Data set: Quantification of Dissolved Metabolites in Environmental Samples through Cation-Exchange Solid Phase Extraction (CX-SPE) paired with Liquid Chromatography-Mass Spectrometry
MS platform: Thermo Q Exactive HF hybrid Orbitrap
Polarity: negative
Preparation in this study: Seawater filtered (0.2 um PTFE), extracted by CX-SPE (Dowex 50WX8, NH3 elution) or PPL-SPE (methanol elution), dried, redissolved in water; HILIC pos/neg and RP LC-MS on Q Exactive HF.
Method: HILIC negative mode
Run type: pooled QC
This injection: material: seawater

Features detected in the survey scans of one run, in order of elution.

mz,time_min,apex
212.018,3.61,5.1e4
157.012,3.61,4.3e4
93.018,3.61,4.1e4
137.035,3.62,2.5e5
93.045,3.62,1.5e5
145.040,3.62,9.8e4
183.992,3.62,5.8e4
87.019,3.64,6.6e4
127.039,3.66,1.3e5
124.040,3.66,3.6e4
131.071,3.67,2.9e5
138.987,3.67,8.4e4
188.939,3.67,8.2e4
152.071,3.67,6.0e4
212.018,3.67,5.5e4
211.277,3.67,4.8e4
163.007,3.67,4.4e4
161.083,3.69,1.8e5
97.040,3.69,1.8e5
84.019,3.69,8.3e4
212.877,3.69,4.7e4
141.066,3.69,3.7e4
90.009,3.70,3.2e5
177.078,3.70,2.9e5
162.078,3.70,2.7e5
198.079,3.70,2.7e5
175.062,3.70,2.6e5
144.056,3.70,2.6e5
93.008,3.70,2.6e5
172.062,3.70,2.5e5
162.067,3.70,2.4e5
173.083,3.70,2.4e5
116.025,3.70,2.3e5
134.072,3.70,2.3e5
108.019,3.70,2.2e5
189.078,3.70,2.2e5
184.063,3.70,1.7e5
185.082,3.70,1.7e5
202.074,3.70,1.6e5
135.056,3.70,1.6e5
